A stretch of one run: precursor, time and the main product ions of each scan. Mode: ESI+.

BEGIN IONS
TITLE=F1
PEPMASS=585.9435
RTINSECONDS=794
583.4828 999
END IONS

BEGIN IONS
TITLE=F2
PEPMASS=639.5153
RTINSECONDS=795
639.5151 999
283.2618 98
311.2932 89
312.2974 25
284.2648 21
227.2007 9
637.5021 8
228.2035 8
309.2749 7
END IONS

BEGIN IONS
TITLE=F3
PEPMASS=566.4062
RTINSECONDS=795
566.4042 999
564.4655 170
563.4645 161
END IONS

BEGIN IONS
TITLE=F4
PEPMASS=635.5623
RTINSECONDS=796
227.2007 999
311.2934 744
283.2625 559
255.2312 440
632.9477 277
632.4439 204
312.2973 176
256.2375 143
633.4463 136
228.2043 135
633.9514 84
241.2189 54
269.2436 44
284.2666 42
END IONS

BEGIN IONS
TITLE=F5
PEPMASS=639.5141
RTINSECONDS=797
639.5146 999
283.2621 62
311.2924 57
312.2956 14
284.2658 12
439.3305 6
END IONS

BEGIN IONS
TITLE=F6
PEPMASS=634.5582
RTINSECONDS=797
227.2000 999
311.2925 716
255.2312 515
632.4431 479
632.9435 300
283.2617 245
312.2950 238
228.2045 184
284.2603 57
END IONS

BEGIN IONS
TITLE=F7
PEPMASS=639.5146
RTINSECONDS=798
639.5140 999
311.2944 76
283.2627 69
284.2663 31
312.2950 19
END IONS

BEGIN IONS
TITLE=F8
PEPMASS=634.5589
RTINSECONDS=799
311.2946 999
227.1992 644
632.4406 512
632.9464 348
255.2315 244
312.2975 143
283.2645 98
228.2042 79
END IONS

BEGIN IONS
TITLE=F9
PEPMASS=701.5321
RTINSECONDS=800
701.5315 999
698.4814 63
698.5634 45
698.9823 35
699.4807 33
END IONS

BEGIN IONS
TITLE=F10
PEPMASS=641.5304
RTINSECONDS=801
641.5305 999
639.5153 157
311.2931 39
639.9551 36
283.2624 36
639.4526 28
638.6079 19
284.2662 18
312.2973 13
639.7490 10
END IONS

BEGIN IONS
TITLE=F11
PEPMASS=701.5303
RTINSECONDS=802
701.5294 999
698.5703 45
698.4747 42
698.9880 30
END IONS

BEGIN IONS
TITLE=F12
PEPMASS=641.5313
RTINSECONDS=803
641.5306 999
639.5158 51
639.9550 30
283.2608 24
311.2932 24
639.4533 19
312.2981 14
638.6127 12
284.2665 12
639.6080 10
END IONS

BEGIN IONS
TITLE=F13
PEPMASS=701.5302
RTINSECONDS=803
701.5298 999
698.4728 77
698.5615 64
END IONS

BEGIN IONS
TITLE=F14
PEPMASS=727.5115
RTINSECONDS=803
727.5145 999
685.4307 548
686.4371 237
687.4466 57
END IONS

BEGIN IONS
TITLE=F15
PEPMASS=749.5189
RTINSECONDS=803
749.5150 999
747.0325 124
746.5342 73
END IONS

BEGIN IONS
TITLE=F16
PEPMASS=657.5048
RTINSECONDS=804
657.5029 999
654.9606 79
654.4514 56
654.5259 43
267.2378 35
END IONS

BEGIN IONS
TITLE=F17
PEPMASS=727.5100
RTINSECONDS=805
727.5111 999
685.4354 270
686.4430 116
687.4406 54
END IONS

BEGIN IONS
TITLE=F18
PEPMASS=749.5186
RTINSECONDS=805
749.5178 999
END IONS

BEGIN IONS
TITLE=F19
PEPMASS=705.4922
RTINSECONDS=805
705.4920 999
702.5385 244
703.5350 75
701.5233 51
END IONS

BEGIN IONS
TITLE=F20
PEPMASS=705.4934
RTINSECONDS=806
705.4926 999
702.5356 141
703.5271 92
END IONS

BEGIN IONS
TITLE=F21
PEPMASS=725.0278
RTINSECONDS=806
309.2772 999
685.4251 363
713.4212 339
686.4282 312
END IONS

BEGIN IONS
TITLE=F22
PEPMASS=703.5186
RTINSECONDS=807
701.5313 999
197.2250 79
669.3860 74
495.2723 72
END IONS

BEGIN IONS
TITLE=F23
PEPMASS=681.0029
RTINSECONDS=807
309.2812 999
310.2780 320
END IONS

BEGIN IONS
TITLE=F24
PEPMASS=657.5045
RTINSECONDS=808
657.5046 999
654.5347 61
655.5421 25
654.4609 21
531.3632 14
END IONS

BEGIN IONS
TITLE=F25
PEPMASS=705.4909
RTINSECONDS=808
705.4904 999
702.5336 123
703.5309 58
END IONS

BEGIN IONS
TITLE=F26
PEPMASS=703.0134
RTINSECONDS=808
669.3936 999
197.2261 938
END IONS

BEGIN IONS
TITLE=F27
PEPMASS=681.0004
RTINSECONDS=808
309.2774 999
310.2819 316
197.2292 224
133.0849 214
313.3094 181
393.2108 158
END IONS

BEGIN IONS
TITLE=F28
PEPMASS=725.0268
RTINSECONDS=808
725.0213 999
309.2772 658
713.4458 636
END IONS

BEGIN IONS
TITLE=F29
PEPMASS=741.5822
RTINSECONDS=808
741.5806 999
705.4926 69
END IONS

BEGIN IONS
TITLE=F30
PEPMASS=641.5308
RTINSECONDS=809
641.5308 999
639.4531 370
639.9545 290
311.2931 82
283.2639 77
312.3002 48
638.6113 36
284.2643 22
639.6138 21
307.2631 20
639.7429 18
END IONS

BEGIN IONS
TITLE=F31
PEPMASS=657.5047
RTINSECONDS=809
657.5041 999
654.5328 61
655.5335 31
655.9486 22
654.4497 22
END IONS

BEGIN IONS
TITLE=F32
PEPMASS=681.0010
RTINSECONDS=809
309.2783 999
310.2816 270
197.2266 247
255.2679 218
625.3768 218
END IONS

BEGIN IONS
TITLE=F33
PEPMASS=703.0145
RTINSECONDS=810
313.3127 999
699.5693 863
END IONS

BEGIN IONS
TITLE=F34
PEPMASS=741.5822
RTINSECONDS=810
741.5822 999
705.4906 75
705.9891 53
END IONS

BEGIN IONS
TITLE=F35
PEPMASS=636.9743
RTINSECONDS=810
311.2928 999
283.2619 836
284.2660 171
117.0929 114
309.2760 102
END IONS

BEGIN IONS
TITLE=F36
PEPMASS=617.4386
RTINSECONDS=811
617.4404 999
614.4847 186
281.2472 110
615.4854 108
267.2318 30
282.2440 28
219.2093 20
493.2882 20
371.2336 19
615.4115 19
END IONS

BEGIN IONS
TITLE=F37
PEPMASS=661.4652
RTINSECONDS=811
661.4658 999
658.5042 182
311.2930 144
309.2765 106
659.5139 82
657.5113 24
255.2624 23
END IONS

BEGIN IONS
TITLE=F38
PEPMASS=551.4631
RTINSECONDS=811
551.4626 999
550.6268 108
551.6296 62
551.4009 43
END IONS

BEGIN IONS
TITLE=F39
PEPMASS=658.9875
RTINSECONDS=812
655.5435 999
639.3903 724
END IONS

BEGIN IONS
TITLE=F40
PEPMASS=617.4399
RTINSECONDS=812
617.4392 999
614.4825 152
615.4813 113
281.2463 40
END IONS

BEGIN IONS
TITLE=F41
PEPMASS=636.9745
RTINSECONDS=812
311.2937 999
283.2619 915
284.2689 204
255.2670 174
312.2965 169
313.3075 124
END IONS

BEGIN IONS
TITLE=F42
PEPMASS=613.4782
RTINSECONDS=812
613.4775 999
611.5208 74
610.5067 73
END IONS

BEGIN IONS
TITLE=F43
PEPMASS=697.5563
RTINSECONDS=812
697.5562 999
661.9647 26
695.5436 23
228.2078 21
END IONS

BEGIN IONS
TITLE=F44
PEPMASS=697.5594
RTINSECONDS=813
697.5585 999
283.2633 16
END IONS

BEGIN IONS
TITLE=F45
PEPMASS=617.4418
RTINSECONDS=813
617.4413 999
614.4823 218
615.4893 143
281.2464 34
269.2505 32
END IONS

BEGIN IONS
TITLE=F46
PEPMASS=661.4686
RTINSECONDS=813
661.4675 999
309.2812 178
658.5090 141
311.2966 119
659.5052 68
133.0868 42
509.4053 31
END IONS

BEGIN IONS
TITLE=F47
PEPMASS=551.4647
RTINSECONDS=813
551.4663 999
548.6124 61
549.6100 33
END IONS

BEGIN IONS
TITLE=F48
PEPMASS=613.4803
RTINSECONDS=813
613.4800 999
611.5112 87
610.5068 86
284.2626 39
END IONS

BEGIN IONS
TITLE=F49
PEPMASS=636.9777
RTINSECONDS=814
311.2952 999
283.2647 846
284.2719 184
END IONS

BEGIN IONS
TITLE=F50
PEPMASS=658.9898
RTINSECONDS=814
655.5446 999
END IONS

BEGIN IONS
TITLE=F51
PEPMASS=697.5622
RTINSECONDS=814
697.5624 999
695.9916 13
283.2621 11
227.2110 10
END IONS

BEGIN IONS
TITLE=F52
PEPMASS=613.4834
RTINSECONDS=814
613.4821 999
610.5162 121
611.5259 115
283.2620 41
END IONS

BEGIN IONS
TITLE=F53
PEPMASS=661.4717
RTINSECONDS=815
661.4712 999
309.2806 238
311.2968 238
658.5106 113
659.5143 74
659.4529 49
END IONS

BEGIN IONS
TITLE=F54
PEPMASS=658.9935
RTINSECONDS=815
655.5417 999
END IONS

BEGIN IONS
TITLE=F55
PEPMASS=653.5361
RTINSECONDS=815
653.5358 999
283.2645 90
311.2958 82
297.2832 71
617.9438 47
298.2900 36
END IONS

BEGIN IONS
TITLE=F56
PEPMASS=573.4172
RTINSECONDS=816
573.4150 999
END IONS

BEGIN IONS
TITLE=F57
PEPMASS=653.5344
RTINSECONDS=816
653.5343 999
311.2973 79
651.5290 73
283.2652 39
297.2812 34
312.2946 33
618.4366 29
651.4645 29
END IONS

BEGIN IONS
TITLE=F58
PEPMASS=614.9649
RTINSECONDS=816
255.2660 999
END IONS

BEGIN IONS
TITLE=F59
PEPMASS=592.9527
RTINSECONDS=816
313.3092 999
END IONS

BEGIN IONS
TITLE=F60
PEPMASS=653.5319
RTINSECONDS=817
653.5324 999
311.2913 44
297.2795 31
283.2624 23
298.2801 20
END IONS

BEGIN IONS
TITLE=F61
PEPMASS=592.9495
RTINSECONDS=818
255.2673 999
END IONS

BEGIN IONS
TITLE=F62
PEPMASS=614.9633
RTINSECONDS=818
611.5186 999
END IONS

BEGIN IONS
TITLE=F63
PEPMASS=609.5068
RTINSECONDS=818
609.5040 999
283.2625 87
607.5277 62
END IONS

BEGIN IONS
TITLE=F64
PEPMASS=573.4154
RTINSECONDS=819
573.4146 999
END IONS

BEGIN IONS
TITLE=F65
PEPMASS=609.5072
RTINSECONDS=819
609.5051 999
607.5304 98
283.2596 85
END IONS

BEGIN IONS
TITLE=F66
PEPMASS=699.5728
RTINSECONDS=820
699.5751 999
697.5544 194
697.4884 58
END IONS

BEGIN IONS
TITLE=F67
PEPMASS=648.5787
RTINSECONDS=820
227.2022 999
255.2327 723
228.2048 209
256.2386 181
269.2488 92
283.2657 92
648.5765 58
646.4622 44
END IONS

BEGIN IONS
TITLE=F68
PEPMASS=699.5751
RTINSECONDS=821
699.5743 999
697.5488 114
697.4796 81
697.9830 41
END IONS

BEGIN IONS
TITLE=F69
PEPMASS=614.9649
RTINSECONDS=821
612.5142 999
END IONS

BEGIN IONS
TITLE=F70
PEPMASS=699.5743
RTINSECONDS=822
699.5744 999
697.5480 40
696.4874 21
END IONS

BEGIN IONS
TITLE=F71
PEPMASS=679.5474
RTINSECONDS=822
679.5477 999
117.0896 65
END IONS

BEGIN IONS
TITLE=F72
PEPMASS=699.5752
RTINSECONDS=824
699.5743 999
697.5466 27
696.9876 13
696.4872 12
END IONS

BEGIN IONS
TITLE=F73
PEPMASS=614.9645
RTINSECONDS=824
611.5089 999
612.5157 743
END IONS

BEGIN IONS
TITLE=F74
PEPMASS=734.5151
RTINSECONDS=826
734.5148 999
END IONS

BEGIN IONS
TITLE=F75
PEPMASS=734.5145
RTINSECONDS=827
734.5141 999
END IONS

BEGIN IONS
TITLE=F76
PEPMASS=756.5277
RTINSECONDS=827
756.5272 999
755.5961 76
END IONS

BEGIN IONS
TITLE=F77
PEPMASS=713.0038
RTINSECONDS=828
712.5018 999
713.0032 864
713.5026 489
711.5756 237
711.9993 55
END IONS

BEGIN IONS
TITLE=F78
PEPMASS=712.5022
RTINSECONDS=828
712.5023 999
255.2647 49
END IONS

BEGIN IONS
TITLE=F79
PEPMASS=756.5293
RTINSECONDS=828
756.5278 999
755.5988 81
END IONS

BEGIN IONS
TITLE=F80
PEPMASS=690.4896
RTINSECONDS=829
690.4891 999
END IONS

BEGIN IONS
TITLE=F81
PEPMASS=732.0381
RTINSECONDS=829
197.2271 999
729.5532 931
END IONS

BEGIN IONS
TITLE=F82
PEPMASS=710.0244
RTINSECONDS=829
706.5691 999
END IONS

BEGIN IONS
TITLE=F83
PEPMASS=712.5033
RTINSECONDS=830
712.5027 999
711.5760 185
END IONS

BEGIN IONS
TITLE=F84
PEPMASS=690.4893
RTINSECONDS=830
690.4897 999
END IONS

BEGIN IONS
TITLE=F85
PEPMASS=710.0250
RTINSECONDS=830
117.0894 999
311.2968 940
313.3120 816
197.2285 780
371.2459 745
END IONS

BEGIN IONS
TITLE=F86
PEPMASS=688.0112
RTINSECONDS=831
313.3101 999
197.2298 955
685.5372 881
255.2658 859
465.2712 808
END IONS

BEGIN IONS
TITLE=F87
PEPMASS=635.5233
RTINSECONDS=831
635.5229 999
283.2623 171
311.2951 133
633.5456 80
632.5516 50
END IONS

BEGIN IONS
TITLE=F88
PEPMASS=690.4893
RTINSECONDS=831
690.4888 999
END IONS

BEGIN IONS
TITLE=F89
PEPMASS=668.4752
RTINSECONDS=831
668.4756 999
311.2921 57
665.6321 42
309.2790 33
665.5183 31
END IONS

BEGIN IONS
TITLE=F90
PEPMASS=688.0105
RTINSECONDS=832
685.5333 999
133.0842 771
197.2281 771
END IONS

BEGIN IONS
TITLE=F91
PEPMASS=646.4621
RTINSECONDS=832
646.4642 999
644.4231 65
197.2271 43
END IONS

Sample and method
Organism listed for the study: Homo sapiens
Instrument: maXis
Sample: health: no asthma; material: child mattress dust
Project: Mattress Dust
